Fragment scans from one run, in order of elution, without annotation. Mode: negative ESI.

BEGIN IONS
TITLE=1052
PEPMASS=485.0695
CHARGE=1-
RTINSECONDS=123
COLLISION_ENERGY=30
76.044 287
110.995 283
144.134 295
163.172 292
185.003 300
230.978 404
248.988 999
289.000 355
307.011 669
309.006 604
327.018 443
367.028 813
387.034 508
408.699 436
END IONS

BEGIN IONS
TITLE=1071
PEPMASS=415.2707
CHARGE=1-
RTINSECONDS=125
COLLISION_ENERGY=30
80.047 160
102.928 168
148.810 181
148.817 446
148.824 404
148.831 999
148.838 510
148.845 423
148.852 320
148.865 229
153.116 156
314.854 160
327.920 155
391.713 160
END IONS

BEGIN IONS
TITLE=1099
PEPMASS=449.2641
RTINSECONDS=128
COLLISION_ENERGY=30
127.051 286
128.035 45
145.062 258
177.792 26
246.968 26
259.847 26
279.234 27
281.240 76
319.276 234
331.883 26
337.286 60
363.266 107
381.276 999
405.967 31
END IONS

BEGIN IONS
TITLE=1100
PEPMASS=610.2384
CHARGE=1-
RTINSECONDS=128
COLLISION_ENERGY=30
101.108 44
108.997 44
152.996 423
157.103 43
253.757 44
262.011 153
277.217 999
279.234 53
280.021 51
285.206 42
455.220 158
474.263 344
513.887 49
542.250 550
END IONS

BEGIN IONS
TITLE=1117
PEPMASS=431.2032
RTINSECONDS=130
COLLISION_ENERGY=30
84.098 135
112.985 209
140.976 145
147.195 135
152.996 208
187.109 163
295.228 999
302.806 170
317.211 295
319.195 135
362.943 155
END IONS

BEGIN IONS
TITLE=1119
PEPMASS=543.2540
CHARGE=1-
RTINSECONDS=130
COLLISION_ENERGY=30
148.810 300
148.819 458
148.828 620
148.838 640
148.848 330
148.855 190
152.995 694
187.774 184
277.218 419
278.221 999
279.233 269
427.393 169
460.344 172
530.422 166
END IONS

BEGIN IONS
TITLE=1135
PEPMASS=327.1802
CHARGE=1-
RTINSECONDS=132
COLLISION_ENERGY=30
148.811 92
148.833 311
148.875 53
185.008 69
248.918 51
256.309 48
272.827 54
281.249 73
327.181 999
END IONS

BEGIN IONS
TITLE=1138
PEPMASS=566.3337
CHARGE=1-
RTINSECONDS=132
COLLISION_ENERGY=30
242.080 34
243.084 22
279.233 867
280.237 916
281.239 999
505.313 22
506.316 196
END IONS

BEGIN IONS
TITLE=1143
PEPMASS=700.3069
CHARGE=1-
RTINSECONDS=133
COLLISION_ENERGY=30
112.986 999
207.247 38
258.944 44
279.233 50
407.036 51
408.900 43
END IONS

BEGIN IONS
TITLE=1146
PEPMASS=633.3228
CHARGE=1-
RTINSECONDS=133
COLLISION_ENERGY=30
112.986 999
113.989 86
279.233 72
280.236 59
END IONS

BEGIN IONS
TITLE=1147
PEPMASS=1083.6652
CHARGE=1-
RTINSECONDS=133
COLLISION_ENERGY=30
242.080 25
279.233 999
504.310 460
END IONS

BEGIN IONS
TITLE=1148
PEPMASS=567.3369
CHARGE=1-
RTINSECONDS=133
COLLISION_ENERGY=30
242.080 21
244.085 20
279.233 452
280.236 999
281.239 606
282.242 473
505.312 26
506.316 23
507.319 158
END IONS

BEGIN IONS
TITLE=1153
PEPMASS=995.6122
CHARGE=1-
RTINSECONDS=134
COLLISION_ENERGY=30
214.049 24
279.233 999
476.279 156
END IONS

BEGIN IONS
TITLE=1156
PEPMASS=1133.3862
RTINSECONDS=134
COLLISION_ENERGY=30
162.048 914
184.897 902
210.821 797
235.927 921
238.906 999
669.498 940
END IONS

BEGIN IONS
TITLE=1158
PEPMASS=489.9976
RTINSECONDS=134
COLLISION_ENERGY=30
130.137 999
172.785 929
286.189 970
314.257 931
END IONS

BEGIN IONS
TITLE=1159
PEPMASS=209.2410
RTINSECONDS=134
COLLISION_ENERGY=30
85.807 193
93.303 160
113.729 184
128.478 199
173.484 999
173.494 355
189.066 191
END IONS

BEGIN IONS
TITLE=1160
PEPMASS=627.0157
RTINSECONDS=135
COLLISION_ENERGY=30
85.985 722
180.903 745
258.276 782
273.745 859
367.199 787
407.394 879
469.243 800
511.472 863
595.609 999
END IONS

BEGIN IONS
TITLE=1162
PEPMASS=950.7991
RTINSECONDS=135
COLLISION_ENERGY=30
113.064 909
140.184 927
197.049 999
201.807 783
397.846 964
399.381 812
457.755 864
461.826 806
523.142 883
531.949 880
END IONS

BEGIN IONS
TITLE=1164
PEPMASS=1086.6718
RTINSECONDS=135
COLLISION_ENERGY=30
242.080 42
279.233 909
280.236 999
281.239 397
282.243 102
504.310 189
505.313 367
506.316 371
507.318 161
900.057 20
980.410 20
END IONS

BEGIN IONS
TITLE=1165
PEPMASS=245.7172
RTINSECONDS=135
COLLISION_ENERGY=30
101.935 756
117.040 919
226.050 780
243.789 999
END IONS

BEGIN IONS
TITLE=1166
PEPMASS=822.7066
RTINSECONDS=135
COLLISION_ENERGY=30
104.423 163
123.252 140
173.486 999
203.515 160
277.887 156
303.323 187
406.624 185
532.005 195
END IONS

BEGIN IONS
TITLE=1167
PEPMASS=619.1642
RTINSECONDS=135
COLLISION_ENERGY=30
84.928 240
148.808 312
148.820 355
148.831 999
148.840 450
148.852 510
178.900 232
227.190 233
333.207 440
358.935 244
478.967 263
548.093 270
550.684 231
575.624 257
END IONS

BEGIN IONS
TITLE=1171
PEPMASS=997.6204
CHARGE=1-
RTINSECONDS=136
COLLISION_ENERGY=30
214.049 33
279.233 999
280.236 778
281.239 259
476.278 92
477.282 126
478.285 82
END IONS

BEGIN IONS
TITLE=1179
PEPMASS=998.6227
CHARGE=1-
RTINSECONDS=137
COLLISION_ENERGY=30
152.995 42
214.048 40
279.233 895
280.237 999
281.240 447
282.242 107
476.279 74
477.282 136
478.285 142
479.288 62
END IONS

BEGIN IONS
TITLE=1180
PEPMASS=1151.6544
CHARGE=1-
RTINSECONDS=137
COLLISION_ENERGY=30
77.922 68
112.986 999
118.849 74
171.943 65
174.963 64
279.233 296
296.090 74
504.310 222
530.191 74
610.300 77
784.718 81
895.867 85
END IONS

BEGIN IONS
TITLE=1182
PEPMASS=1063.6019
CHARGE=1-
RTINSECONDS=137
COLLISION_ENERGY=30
279.233 999
476.279 465
956.993 22
END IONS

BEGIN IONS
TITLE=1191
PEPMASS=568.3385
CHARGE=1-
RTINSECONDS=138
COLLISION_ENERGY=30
244.084 31
279.233 412
280.237 809
281.239 999
282.242 469
283.245 291
436.391 22
498.181 22
506.316 37
508.321 194
553.120 24
END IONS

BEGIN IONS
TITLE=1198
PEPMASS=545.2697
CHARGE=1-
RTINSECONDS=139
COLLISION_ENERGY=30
214.048 27
279.233 373
280.236 999
477.282 103
END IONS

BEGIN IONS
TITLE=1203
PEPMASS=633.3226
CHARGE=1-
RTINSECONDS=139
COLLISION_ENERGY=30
89.123 20
91.037 21
112.986 999
113.989 97
122.000 25
242.185 23
279.234 58
280.236 76
339.171 26
357.255 24
457.110 24
498.743 27
END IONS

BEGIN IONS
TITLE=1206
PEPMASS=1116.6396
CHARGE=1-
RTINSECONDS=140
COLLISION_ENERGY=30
152.996 346
190.790 32
223.000 43
241.012 151
259.022 34
281.248 186
315.048 176
406.964 35
502.699 31
528.770 38
597.305 999
640.644 34
806.517 32
1002.708 42
END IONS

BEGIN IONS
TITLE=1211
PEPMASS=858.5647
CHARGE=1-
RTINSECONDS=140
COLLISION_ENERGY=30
279.233 999
339.200 28
374.038 25
382.962 22
476.278 118
498.536 23
652.299 21
734.080 23
END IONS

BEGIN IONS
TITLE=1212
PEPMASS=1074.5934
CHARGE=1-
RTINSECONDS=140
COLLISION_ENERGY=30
111.009 44
152.996 358
186.894 47
241.012 100
279.233 159
280.236 77
281.248 214
315.048 171
366.284 42
405.344 50
504.311 102
596.723 44
597.305 999
853.806 47
END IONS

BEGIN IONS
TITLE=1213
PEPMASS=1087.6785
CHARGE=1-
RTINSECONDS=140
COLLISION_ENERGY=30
139.077 100
184.018 111
279.233 896
280.236 999
281.239 332
282.242 152
407.447 139
504.313 152
505.313 155
506.314 237
507.317 280
END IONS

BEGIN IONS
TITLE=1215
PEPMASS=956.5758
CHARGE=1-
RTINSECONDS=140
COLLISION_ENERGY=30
148.815 58
148.826 98
148.836 127
148.848 71
148.858 48
279.233 959
280.236 999
281.239 602
282.242 179
476.281 58
477.282 120
478.286 155
479.295 94
859.007 38
END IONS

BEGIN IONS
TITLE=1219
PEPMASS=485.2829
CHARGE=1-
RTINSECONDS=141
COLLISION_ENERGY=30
485.200 6
485.283 999
485.348 5
485.366 6
END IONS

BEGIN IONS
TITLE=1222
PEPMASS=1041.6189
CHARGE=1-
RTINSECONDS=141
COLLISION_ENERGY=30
78.959 57
152.996 999
171.007 42
435.252 720
522.285 262
681.028 23
741.657 22
END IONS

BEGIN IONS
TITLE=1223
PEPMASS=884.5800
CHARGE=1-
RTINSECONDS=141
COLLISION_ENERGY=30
214.049 25
279.233 999
476.279 122
END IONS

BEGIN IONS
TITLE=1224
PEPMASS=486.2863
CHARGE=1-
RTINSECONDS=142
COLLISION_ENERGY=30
173.487 24
486.286 999
END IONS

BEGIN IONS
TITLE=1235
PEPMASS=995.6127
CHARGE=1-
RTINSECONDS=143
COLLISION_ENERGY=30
214.049 25
279.233 999
476.279 152
END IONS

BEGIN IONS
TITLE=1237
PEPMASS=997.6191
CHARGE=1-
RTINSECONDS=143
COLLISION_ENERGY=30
152.996 30
214.049 37
279.233 999
280.237 807
281.239 263
476.279 101
477.282 137
478.286 99
END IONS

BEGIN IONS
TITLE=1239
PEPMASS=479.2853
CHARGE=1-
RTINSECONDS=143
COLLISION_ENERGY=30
152.996 51
171.006 38
216.053 32
279.233 300
280.237 999
281.239 527
282.242 746
END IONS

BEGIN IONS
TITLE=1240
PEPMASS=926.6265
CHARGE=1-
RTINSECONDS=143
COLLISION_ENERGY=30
127.051 107
145.062 103
345.291 63
389.281 65
407.292 999
END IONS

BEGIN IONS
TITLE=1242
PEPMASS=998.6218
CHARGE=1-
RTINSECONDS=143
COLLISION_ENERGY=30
152.996 46
214.048 39
279.233 939
280.236 999
281.239 439
282.242 89
433.236 25
434.240 28
476.277 75
477.281 135
478.285 139
479.290 62
END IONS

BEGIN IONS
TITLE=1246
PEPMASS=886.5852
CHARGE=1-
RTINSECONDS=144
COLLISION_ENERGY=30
196.038 22
214.049 52
279.233 999
280.236 929
281.239 324
476.278 78
477.282 122
478.290 125
END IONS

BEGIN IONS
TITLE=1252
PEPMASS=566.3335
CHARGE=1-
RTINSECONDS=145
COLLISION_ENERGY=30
242.080 32
243.084 21
279.233 855
280.237 921
281.239 999
505.313 26
506.316 208
END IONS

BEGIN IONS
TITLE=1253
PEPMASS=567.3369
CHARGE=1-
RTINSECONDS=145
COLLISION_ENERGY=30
100.934 235
158.975 118
242.080 21
279.233 464
280.237 999
281.240 649
282.242 481
505.314 21
506.314 25
507.319 176
END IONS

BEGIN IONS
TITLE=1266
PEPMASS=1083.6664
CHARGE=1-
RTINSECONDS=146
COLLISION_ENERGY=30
242.080 27
279.233 999
504.310 519
END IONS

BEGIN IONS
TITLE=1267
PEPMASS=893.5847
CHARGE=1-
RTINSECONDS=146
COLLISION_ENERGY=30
485.283 999
END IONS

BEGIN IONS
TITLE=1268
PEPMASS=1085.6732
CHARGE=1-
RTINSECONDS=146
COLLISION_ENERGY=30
224.069 29
242.079 28
279.233 999
280.236 742
281.240 193
283.271 22
385.714 20
504.310 298
505.313 400
506.316 251
END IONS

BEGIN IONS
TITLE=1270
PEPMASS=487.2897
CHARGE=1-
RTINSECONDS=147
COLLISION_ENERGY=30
173.486 27
279.233 6
487.289 999
END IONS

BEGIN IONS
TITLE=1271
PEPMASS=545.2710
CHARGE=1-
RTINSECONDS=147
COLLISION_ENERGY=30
196.038 21
214.049 22
279.233 369
280.236 999
407.291 26
477.281 114
END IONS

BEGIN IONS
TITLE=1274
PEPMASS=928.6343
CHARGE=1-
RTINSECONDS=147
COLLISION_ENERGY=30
127.051 184
128.054 29
145.062 198
146.065 37
152.996 42
345.291 83
346.294 42
389.281 47
390.283 48
407.292 660
408.295 999
408.327 29
409.298 460
674.136 26
END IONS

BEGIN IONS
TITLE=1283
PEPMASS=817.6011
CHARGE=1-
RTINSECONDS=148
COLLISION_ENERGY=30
127.051 194
128.035 36
145.062 219
146.065 41
279.233 49
297.244 115
298.247 80
345.291 58
346.295 72
389.281 58
390.285 67
407.292 600
408.295 999
409.298 646
END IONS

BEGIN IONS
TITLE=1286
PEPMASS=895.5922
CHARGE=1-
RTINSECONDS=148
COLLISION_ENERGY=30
485.283 518
486.286 999
487.289 636
END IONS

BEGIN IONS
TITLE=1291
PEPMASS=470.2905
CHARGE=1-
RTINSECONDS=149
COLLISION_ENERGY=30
127.051 265
128.035 25
145.062 245
345.291 139
363.301 26
389.282 105
407.292 999
409.812 20
END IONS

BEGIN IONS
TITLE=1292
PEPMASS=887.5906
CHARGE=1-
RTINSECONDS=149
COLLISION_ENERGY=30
143.826 42
219.939 43
279.233 880
280.237 999
281.240 519
282.241 104
333.966 42
405.472 46
476.279 71
477.280 122
478.288 247
479.294 119
489.468 43
774.185 44
END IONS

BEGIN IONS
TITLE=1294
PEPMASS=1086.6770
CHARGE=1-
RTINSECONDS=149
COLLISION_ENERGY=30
81.016 84
83.881 81
146.880 98
164.069 95
185.125 92
279.233 711
280.237 999
281.239 301
297.951 108
504.311 155
505.314 300
506.317 483
507.320 203
756.976 99
END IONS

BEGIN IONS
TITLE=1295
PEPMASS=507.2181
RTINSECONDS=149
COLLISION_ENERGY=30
100.933 212
116.928 55
126.019 71
148.809 29
148.819 59
148.831 102
148.841 90
148.851 49
148.860 27
152.995 65
209.950 44
279.233 999
324.791 27
507.220 40
END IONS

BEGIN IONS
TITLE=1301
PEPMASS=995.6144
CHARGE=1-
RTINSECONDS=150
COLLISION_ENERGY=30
196.038 34
214.049 25
279.233 999
476.279 275
END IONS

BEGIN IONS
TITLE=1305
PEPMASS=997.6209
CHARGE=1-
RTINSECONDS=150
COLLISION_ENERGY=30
152.996 38
196.038 60
214.048 28
279.233 999
280.236 793
281.239 237
476.278 164
477.282 219
478.285 156
END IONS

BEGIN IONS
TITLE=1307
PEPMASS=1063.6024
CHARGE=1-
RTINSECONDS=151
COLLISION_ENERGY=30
279.233 999
298.075 23
407.293 27
407.406 24
408.295 33
464.132 23
476.279 638
544.268 46
546.022 22
818.666 21
END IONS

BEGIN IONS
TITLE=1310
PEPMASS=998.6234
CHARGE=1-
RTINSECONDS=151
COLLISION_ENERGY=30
152.996 87
214.049 80
273.259 51
279.233 999
280.236 933
281.240 440
282.241 71
301.285 48
306.157 49
431.151 47
476.279 163
477.281 203
478.284 244
479.288 111
END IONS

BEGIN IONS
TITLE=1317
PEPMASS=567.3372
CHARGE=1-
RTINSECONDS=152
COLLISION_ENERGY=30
100.934 446
158.976 252
224.069 30
225.073 30
226.074 32
279.233 421
280.237 999
281.240 598
282.242 444
505.314 59
506.316 52
507.318 296
END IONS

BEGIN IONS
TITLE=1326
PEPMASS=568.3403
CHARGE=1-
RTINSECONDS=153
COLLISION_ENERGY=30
100.934 999
101.934 450
158.976 610
159.976 219
226.074 69
279.233 380
280.237 694
281.240 878
282.243 362
283.245 254
507.318 79
508.321 236
542.292 84
END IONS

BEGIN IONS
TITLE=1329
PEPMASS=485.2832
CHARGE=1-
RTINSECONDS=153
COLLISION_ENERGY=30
485.201 7
485.217 6
485.283 999
485.367 7
END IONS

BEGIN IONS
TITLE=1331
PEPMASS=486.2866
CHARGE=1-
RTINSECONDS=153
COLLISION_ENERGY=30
486.203 6
486.286 999
486.352 5
486.369 7
END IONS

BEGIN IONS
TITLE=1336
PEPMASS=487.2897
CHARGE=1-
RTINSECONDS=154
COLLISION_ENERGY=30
173.487 15
487.289 999
END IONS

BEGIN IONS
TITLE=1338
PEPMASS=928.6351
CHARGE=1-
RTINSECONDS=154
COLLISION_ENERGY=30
89.018 41
127.051 150
145.062 198
168.109 47
345.293 52
346.295 76
373.308 42
406.990 43
407.292 640
408.295 999
408.323 73
409.298 423
469.811 44
656.477 51
END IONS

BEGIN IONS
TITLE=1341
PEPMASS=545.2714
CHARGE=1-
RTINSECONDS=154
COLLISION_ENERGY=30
163.076 26
196.038 40
214.049 23
279.233 366
280.237 999
477.282 185
END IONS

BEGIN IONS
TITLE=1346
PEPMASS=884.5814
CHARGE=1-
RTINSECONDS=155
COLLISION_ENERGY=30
196.038 45
214.049 26
279.233 999
407.292 27
476.279 238
END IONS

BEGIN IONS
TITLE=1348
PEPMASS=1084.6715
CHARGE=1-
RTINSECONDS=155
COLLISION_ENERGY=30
224.069 56
242.080 34
279.233 999
280.236 452
504.310 629
505.270 23
505.313 555
END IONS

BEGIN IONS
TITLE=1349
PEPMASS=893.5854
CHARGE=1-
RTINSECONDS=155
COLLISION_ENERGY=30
485.283 999
END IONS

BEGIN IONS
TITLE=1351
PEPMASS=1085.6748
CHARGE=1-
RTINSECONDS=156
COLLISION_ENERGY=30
224.069 57
242.079 51
279.233 999
280.236 789
281.240 211
405.895 54
406.019 58
406.070 56
504.310 500
505.313 599
506.316 488
670.435 51
790.407 56
END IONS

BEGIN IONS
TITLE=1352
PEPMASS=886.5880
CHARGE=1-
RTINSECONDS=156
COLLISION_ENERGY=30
196.038 59
214.049 25
279.233 999
280.236 891
281.240 290
412.682 21
476.278 151
477.282 267
478.287 170
588.342 20
END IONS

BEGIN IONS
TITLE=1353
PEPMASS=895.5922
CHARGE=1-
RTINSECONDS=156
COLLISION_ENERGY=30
80.077 47
89.052 42
100.912 50
106.857 48
168.852 51
174.222 48
284.803 53
353.814 49
414.973 46
424.054 47
485.283 403
486.287 999
487.289 793
564.113 56
END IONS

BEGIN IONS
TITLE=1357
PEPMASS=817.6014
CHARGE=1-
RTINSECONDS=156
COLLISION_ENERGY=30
127.051 237
143.172 93
145.062 321
279.234 136
280.237 127
297.244 349
298.248 255
339.199 94
340.204 89
390.286 135
407.292 781
408.295 999
409.298 677
792.442 90
END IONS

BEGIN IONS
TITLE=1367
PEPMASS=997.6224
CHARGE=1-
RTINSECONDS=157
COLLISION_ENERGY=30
80.939 22
152.996 82
196.038 89
214.049 50
279.233 999
280.237 821
281.239 259
407.355 27
433.235 37
476.279 227
477.282 252
478.285 157
571.095 26
975.042 26
END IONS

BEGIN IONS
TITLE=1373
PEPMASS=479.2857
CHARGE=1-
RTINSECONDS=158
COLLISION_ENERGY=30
78.959 31
152.995 35
171.006 40
196.038 35
197.041 20
198.042 44
216.053 23
279.233 267
280.236 999
281.240 519
282.242 659
END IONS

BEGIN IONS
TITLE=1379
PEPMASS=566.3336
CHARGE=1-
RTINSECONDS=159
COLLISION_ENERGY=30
224.069 64
225.073 32
226.074 24
242.080 37
279.233 890
280.236 941
281.239 999
504.310 31
505.313 39
506.316 387
END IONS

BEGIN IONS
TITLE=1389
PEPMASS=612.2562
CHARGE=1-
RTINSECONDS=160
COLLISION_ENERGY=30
112.985 25
152.995 31
196.038 47
279.233 999
408.297 24
476.279 492
485.286 26
486.287 59
544.267 26
END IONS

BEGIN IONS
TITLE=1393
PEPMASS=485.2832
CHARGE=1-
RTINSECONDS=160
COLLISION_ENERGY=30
485.201 6
485.217 6
485.283 999
485.367 7
END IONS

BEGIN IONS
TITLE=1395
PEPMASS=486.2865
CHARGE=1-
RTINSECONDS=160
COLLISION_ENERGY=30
486.203 6
486.286 999
486.369 7
END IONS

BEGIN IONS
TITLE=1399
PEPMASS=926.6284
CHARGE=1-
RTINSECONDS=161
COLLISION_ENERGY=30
127.051 117
145.062 129
345.292 50
363.302 29
389.281 78
407.260 24
407.292 999
407.323 24
END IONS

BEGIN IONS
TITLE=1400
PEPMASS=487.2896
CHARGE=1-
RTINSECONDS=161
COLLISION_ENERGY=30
165.027 6
209.973 6
309.356 6
360.010 6
487.289 999
END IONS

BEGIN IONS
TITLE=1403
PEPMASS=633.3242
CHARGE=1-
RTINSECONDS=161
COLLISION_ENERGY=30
75.948 27
90.973 24
112.986 999
113.989 75
178.943 47
279.233 38
280.236 61
459.067 28
END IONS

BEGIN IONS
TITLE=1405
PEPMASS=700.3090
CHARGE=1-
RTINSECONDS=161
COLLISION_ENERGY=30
80.890 29
112.986 999
175.095 27
196.209 30
279.233 33
289.886 30
401.027 27
408.818 30
510.372 29
581.601 29
END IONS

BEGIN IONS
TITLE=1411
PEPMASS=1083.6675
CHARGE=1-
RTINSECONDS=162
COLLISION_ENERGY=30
224.069 27
242.080 28
279.233 999
504.310 680
504.354 27
END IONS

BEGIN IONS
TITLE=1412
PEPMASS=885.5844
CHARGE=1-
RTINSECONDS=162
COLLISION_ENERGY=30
164.007 23
196.038 41
214.048 58
263.007 24
279.233 999
280.236 708
476.279 179
477.281 179
536.141 24
760.736 26
795.313 25
END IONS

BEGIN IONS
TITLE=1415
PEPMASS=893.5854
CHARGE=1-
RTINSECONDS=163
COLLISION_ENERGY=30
145.839 27
406.026 29
485.283 999
572.187 29
581.338 32
664.475 37
END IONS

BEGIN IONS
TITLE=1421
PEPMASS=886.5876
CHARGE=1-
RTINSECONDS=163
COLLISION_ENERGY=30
90.106 117
192.988 136
279.233 999
280.236 980
281.240 464
409.429 131
476.278 141
477.284 318
788.898 144
839.217 167
END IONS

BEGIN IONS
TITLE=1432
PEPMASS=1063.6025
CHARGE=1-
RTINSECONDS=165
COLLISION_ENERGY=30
152.996 34
196.038 50
200.149 33
278.175 31
279.233 999
300.048 32
408.848 39
430.044 32
476.279 600
493.442 30
544.267 99
778.186 30
896.004 36
1042.203 32
END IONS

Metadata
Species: Helicoverpa armigera
Acquired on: Thermo Fusion Tribrid Orbitrap
Sample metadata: time: late response (48 h); method: negative mode; treatment: artificial diet with rCanPI-7 protease inhibitor; material: whole larvae; medium: artificial diet; chromatography: Reversed phase; ACQUITY UPLC HSS T3 (100 x 2.1mm,1.8um)
Study: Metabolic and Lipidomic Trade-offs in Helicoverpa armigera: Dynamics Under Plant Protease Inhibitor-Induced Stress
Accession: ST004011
